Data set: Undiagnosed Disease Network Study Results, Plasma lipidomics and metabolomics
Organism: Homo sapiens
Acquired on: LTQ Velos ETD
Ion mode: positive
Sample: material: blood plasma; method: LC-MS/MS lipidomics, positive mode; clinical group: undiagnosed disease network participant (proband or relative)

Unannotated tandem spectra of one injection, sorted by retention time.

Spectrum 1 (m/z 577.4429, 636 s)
vs, over 50%	559.413 297.152
m, 4 to 15%	558.536 541.423 523.427 391.289 298.177 295.158
w, up to 4%	560.311 517.334 435.368 405.306 283.231

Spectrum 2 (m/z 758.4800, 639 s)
vs, over 50%	184.073
s, 15 to 50%	505.234
m, 4 to 15%	699.911 575.427 415.036 407.255 385.277 374.204 359.029 357.144 355.068 341.016 299.062 281.051 239.092 221.085 219.174 149.045 120.965
w, up to 4%	723.058 700.725 660.474 570.289 474.998 295.105 225.041 220.177 186.204

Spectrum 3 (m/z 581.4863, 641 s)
vs, over 50%	563.429
s, 15 to 50%	562.608 545.499 525.198
m, 4 to 15%	564.371 302.278
w, up to 4%	572.741 549.308 527.438 526.082 523.129 521.122 409.366

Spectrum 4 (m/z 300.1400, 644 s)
vs, over 50%	283.205 282.156
m, 4 to 15%	242.119 185.124 174.198 137.029 135.145 112.956
w, up to 4%	251.973 245.930 240.236 239.195 226.288 166.072 149.051 107.032 90.050

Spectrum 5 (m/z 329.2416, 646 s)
vs, over 50%	311.185 268.194 255.066
s, 15 to 50%	312.302 253.017 250.913 197.024 194.986 185.981 182.927 180.959 136.930
m, 4 to 15%	301.198 288.099 287.192 269.132 257.967 239.092 237.111 225.149 211.089 206.130 187.048 177.071 175.088 145.164 123.038 99.097

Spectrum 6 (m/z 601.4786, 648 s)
vs, over 50%	321.178
s, 15 to 50%	583.428
m, 4 to 15%	459.319 319.155 303.260
w, up to 4%	584.405 473.379 323.233 322.166 320.238 195.004

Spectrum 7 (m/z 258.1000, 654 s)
vs, over 50%	241.141
s, 15 to 50%	240.283
m, 4 to 15%	242.008 238.909 227.124 223.209 222.142 210.005 199.223 197.939 197.152 186.103 184.121 182.081 173.216 171.117 168.207 163.110 125.043
w, up to 4%	214.210 212.237 211.128 201.201 200.033 188.053 175.120 157.115 111.072

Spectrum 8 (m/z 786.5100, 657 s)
vs, over 50%	786.506 769.498 768.482 701.381
s, 15 to 50%	777.445 754.700 749.576 730.371 729.279 728.245 705.530 697.664 667.469 650.365 568.307 499.419 480.276 311.283 184.080
m, 4 to 15%	745.447 741.952 740.500 733.507 726.354 702.200 665.268 614.389 350.285

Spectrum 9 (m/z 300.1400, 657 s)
vs, over 50%	283.212 282.249
s, 15 to 50%	272.258 168.091
m, 4 to 15%	266.201 245.309 241.167 223.245 195.988 164.948 152.932 141.064 114.108
w, up to 4%	255.276 155.107 124.009

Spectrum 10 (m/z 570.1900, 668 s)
vs, over 50%	521.112
s, 15 to 50%	553.464 373.040 371.083
m, 4 to 15%	552.320 551.407 534.573 520.234 372.123
w, up to 4%	561.610 512.428 485.260 477.322 447.083

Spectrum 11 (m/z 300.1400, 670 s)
vs, over 50%	283.272 282.259
s, 15 to 50%	245.073
m, 4 to 15%	265.327 255.084 254.192 248.879 243.154 238.271 226.838 223.183 200.066 195.164 189.085 140.097 118.066 95.998
w, up to 4%	269.309 242.146 186.893 169.988 165.064 155.168 142.067 133.178 102.054

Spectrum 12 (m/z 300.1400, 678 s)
vs, over 50%	283.187 282.204
s, 15 to 50%	264.207 254.112 240.091
m, 4 to 15%	255.231 239.221 229.259 226.160 190.171 185.084 183.078 170.931 169.096 168.045 146.177 141.030 125.133
w, up to 4%	266.082 265.327 244.076 241.007 207.246 199.992 199.101 196.199 165.113 158.923

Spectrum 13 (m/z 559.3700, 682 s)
vs, over 50%	541.432 523.407
m, 4 to 15%	550.284 505.440 503.217 489.347 475.343 461.324 449.400 447.287 443.359 433.279 431.319 429.409 425.377 419.303 417.309 415.281 411.336 403.385 397.313 389.284 385.395 375.250 333.295 319.252 305.275 279.230

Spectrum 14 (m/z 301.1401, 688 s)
vs, over 50%	240.271
s, 15 to 50%	283.317 245.183
m, 4 to 15%	284.197 269.270 257.140 255.240 189.078 123.025
w, up to 4%	267.021 259.245 240.873 215.083 173.177 106.044

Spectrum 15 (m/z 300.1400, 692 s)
vs, over 50%	283.150 282.019
s, 15 to 50%	240.147 226.172 208.192 153.048 143.930
m, 4 to 15%	265.135 253.749 247.177 244.239 226.773 214.938 214.219 194.087 193.211 150.132 123.044 109.014
w, up to 4%	207.040 126.057 111.057 96.044

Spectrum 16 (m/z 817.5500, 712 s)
vs, over 50%	632.116 576.126
m, 4 to 15%	688.265 219.085
w, up to 4%	687.597 632.828

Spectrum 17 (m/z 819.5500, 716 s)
vs, over 50%	220.178 219.174
s, 15 to 50%	221.181 163.111
m, 4 to 15%	164.115
w, up to 4%	649.471 184.073

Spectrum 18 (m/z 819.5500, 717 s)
vs, over 50%	634.304 633.331 578.232 577.229
s, 15 to 50%	690.322 576.200
m, 4 to 15%	689.348 632.420 220.143 219.133
w, up to 4%	734.322 688.455 631.700

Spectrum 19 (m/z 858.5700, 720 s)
vs, over 50%	849.321 841.630 814.380 798.434 778.730 773.069 761.415 722.456
s, 15 to 50%	840.733 822.367 803.081 799.395 795.496 792.662 760.337 759.309 758.390 757.498 740.341 723.439 718.333 686.506 654.626 650.421 645.030 640.369 553.527 522.166

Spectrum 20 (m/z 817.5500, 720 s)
vs, over 50%	632.204 576.207
m, 4 to 15%	688.369 630.853 219.142
w, up to 4%	800.649 687.599 574.970

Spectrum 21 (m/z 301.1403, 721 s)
vs, over 50%	301.137 240.242
m, 4 to 15%	283.304 273.218 269.305 245.174 241.165 161.088 135.116 113.094
w, up to 4%	284.149 243.287 242.271 193.216 189.142 187.100 177.151 175.105 171.107 164.955 155.151 137.093 125.105 119.117

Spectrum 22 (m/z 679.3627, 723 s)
vs, over 50%	662.468 661.405 619.164
s, 15 to 50%	660.781 643.393 633.357 623.341 621.495 594.276 549.191
m, 4 to 15%	644.880 636.493 626.444 620.160 617.134 615.526 605.310 591.473 567.531 555.591 551.355 547.338 543.194 530.169 487.130 428.292 417.283 405.278

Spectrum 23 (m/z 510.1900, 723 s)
vs, over 50%	239.076 237.080
s, 15 to 50%	238.080
m, 4 to 15%	223.052
w, up to 4%	510.189 454.128 453.123 313.096 163.061

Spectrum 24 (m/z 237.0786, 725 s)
vs, over 50%	191.816 179.167 104.061
s, 15 to 50%	218.166 207.144 201.188 177.061 165.154 153.125
m, 4 to 15%	219.995 173.000 161.082 151.080 140.106 139.053 138.090 137.167 125.093 57.081
w, up to 4%	166.010

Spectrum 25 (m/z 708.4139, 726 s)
vs, over 50%	690.249 623.380 621.311
s, 15 to 50%	708.410 691.372 672.458 664.415 650.379 648.502 620.574 546.793 184.043
m, 4 to 15%	677.614 673.543 663.320 649.471 647.436 622.724 617.515 610.538 602.367 588.341 549.638 493.239 485.400 455.287 392.941 185.150

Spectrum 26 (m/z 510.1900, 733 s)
vs, over 50%	239.076 237.079
s, 15 to 50%	238.080
w, up to 4%	313.097

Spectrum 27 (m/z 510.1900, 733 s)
vs, over 50%	461.089
s, 15 to 50%	239.068 237.107
m, 4 to 15%	460.088 238.026
w, up to 4%	493.406 492.382 313.158

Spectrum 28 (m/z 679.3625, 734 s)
vs, over 50%	679.353 662.346 661.362 619.296
s, 15 to 50%	633.305 623.414 621.373 593.978
m, 4 to 15%	660.493 657.990 649.366 647.359 646.486 635.514 622.377 615.756 605.280 561.304 551.111 549.323 546.979 517.292 491.263 435.067 397.308 359.115 336.359 271.079

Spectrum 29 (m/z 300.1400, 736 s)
vs, over 50%	283.212 282.091 244.224
s, 15 to 50%	255.245 240.137
m, 4 to 15%	280.000 259.137 258.087 253.072 242.083 231.273 227.000 226.254 217.273 199.953 196.230 194.070 192.979 185.020 182.988 168.963 168.152 166.845 152.932 109.043
w, up to 4%	281.185 171.101 111.084

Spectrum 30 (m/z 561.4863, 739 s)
vs, over 50%	543.396
s, 15 to 50%	525.390 463.418 449.308 431.327 419.308
m, 4 to 15%	544.454 507.337 477.301 445.277 435.245 433.337 417.283 405.259 391.307 321.222 307.172 293.200
w, up to 4%	542.509 427.428 421.267 413.233 403.268 399.203 377.279 335.234 333.180 279.158

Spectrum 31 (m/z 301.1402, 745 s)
vs, over 50%	301.140 240.210
s, 15 to 50%	283.277
m, 4 to 15%	284.161 272.970 272.134 245.048 243.009 219.209 218.031 181.109 177.089
w, up to 4%	269.237 264.877 255.148 241.290 201.207 189.099 168.861 159.084 151.182 148.091 97.022

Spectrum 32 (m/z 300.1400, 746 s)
vs, over 50%	283.081 282.210
s, 15 to 50%	258.050 240.033 215.087
m, 4 to 15%	277.148 259.175 254.241 245.088 243.181 241.230 232.047 226.107 220.156 218.257 211.062 168.019 152.132 112.119 100.061 98.062 97.090
w, up to 4%	268.090 139.993 128.101 127.089 126.012

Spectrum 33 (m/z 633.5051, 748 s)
vs, over 50%	353.250 339.243
s, 15 to 50%	184.007
m, 4 to 15%	615.476 351.277 340.179 337.267
w, up to 4%	354.283

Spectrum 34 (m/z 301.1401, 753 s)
vs, over 50%	240.170
s, 15 to 50%	283.151
m, 4 to 15%	284.212 273.008 269.262 255.113 245.214 242.139 241.201 189.158
w, up to 4%	257.272 254.264 215.127 194.237 187.126 173.078 170.930 166.170 164.829 161.038 151.031 99.069

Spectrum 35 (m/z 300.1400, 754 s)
vs, over 50%	283.127 282.149
s, 15 to 50%	269.267 264.215 254.241 245.122 240.115 239.052 193.961 166.997 144.018 123.094
m, 4 to 15%	283.934 271.151 266.278 257.218 226.915 207.143 206.026 204.012 200.243 199.131 186.094 169.196 167.971 165.134 164.055 90.058

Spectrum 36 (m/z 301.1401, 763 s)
vs, over 50%	240.222
s, 15 to 50%	283.227
m, 4 to 15%	245.250 171.038
w, up to 4%	273.183 266.197 254.809 241.981 241.169 231.047 213.083 189.136 187.129 142.883

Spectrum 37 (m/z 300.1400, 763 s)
vs, over 50%	283.143
s, 15 to 50%	282.094 272.187 264.031 254.127 240.126 212.115 186.173 168.015
m, 4 to 15%	291.366 246.051 245.117 239.286 226.086 224.053 222.999 217.189 216.027 214.859 213.052 202.107 150.043 128.036 121.053
w, up to 4%	242.061 237.274 208.130 164.941

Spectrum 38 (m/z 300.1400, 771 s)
vs, over 50%	283.154 282.063
s, 15 to 50%	265.173 254.072 242.251 226.100 225.078 212.173 156.041
m, 4 to 15%	273.073 271.814 264.098 259.133 245.047 236.270 228.904 199.992 196.064 168.044 151.978 147.133 125.972 118.975 117.149 108.983 97.008
w, up to 4%	243.975 179.225

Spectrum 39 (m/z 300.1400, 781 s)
vs, over 50%	283.301 282.289
s, 15 to 50%	255.280 254.169 240.179 168.121 105.946
m, 4 to 15%	264.010 257.755 247.008 246.212 245.161 241.239 226.243 224.925 200.219 175.082 156.131 152.097 138.097 114.125
w, up to 4%	272.098 220.102 128.042 97.977

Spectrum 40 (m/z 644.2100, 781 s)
vs, over 50%	595.052
s, 15 to 50%	609.132 447.144 373.073 371.053 357.016
m, 4 to 15%	627.423 626.543 593.804 579.024 459.273 446.139 445.122 372.086 356.038 355.125 223.124
w, up to 4%	625.823 586.012 581.407 559.095 225.029 224.133 208.931 207.050

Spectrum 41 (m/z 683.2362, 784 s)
vs, over 50%	665.284 627.445 597.904
s, 15 to 50%	674.406 666.558 647.459 645.152 625.314 623.689 385.288
m, 4 to 15%	658.589 651.391 646.349 622.789 607.345 599.025 558.713 553.309 547.833 547.010 541.410 527.802 520.464 437.187 371.261 367.172 357.145 291.800

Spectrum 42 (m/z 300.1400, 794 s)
vs, over 50%	283.160 282.259
s, 15 to 50%	290.713
m, 4 to 15%	272.193 265.167 264.143 245.217 241.171 240.229 229.929 225.171 215.011 198.030 170.018 165.025 143.983
w, up to 4%	218.193 186.172 182.033 149.951 138.066 130.992 124.917 122.935 114.970 110.974 109.850 99.986

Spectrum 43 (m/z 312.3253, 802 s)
vs, over 50%	295.245 294.251
s, 15 to 50%	271.183 255.271 254.179 253.188 252.205 239.216 189.037 137.073 123.045 111.045
m, 4 to 15%	256.305 236.199 224.236 206.225 198.143 185.140 181.139 169.139 165.112 164.040 152.157 151.199 138.002 124.014 110.063 109.058

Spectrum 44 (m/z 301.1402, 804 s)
vs, over 50%	240.144
s, 15 to 50%	283.035
m, 4 to 15%	284.106 265.268 241.010
w, up to 4%	264.270 259.264 255.095 245.005 237.028 223.154 211.169 189.114 169.137 163.900 154.926 145.024 124.167 99.026

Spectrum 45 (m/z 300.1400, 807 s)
vs, over 50%	283.190 282.277
s, 15 to 50%	242.093 217.029
m, 4 to 15%	265.158 264.286 255.144 244.138 218.155 215.110 200.096 193.030 189.113 181.963 137.104 101.033
w, up to 4%	285.230 272.013 270.064 247.193 243.102 209.935 183.945 183.148 155.940 128.071 123.021 57.065

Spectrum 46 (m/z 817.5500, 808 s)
vs, over 50%	282.918
s, 15 to 50%	688.278 557.329 535.360
m, 4 to 15%	800.411 799.407 744.395 731.975
w, up to 4%	757.647 756.936 733.164 681.311 676.665 632.143 576.247 575.447 526.278 219.143

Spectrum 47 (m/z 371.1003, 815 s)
vs, over 50%	355.070 285.009 266.999
m, 4 to 15%	339.039 299.061 281.051 149.045
w, up to 4%	268.978

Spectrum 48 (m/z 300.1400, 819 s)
vs, over 50%	283.305 282.233
s, 15 to 50%	270.100 264.125 258.152 255.104 254.202 240.090 195.203 182.099 114.024
m, 4 to 15%	265.228 259.063 257.071 245.098 238.736 238.092 236.194 221.029 215.185 212.121 204.063 200.935 168.952 167.864 156.202 133.010 98.007

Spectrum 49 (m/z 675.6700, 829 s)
vs, over 50%	184.073
s, 15 to 50%	185.077
m, 4 to 15%	338.341 186.078
w, up to 4%	465.435 321.313

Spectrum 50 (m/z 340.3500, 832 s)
vs, over 50%	323.258
s, 15 to 50%	305.249
m, 4 to 15%	322.257 304.268
w, up to 4%	303.269 284.211 270.228 269.218 255.245 242.200 241.201 228.167 227.243 199.137

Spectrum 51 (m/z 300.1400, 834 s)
vs, over 50%	283.130 282.238
s, 15 to 50%	258.233 242.043
m, 4 to 15%	253.789 245.104 240.086 236.180 215.193 198.241 168.211 96.921 75.086
w, up to 4%	264.245 247.279 244.308 213.204 197.012 171.033 154.992 112.839
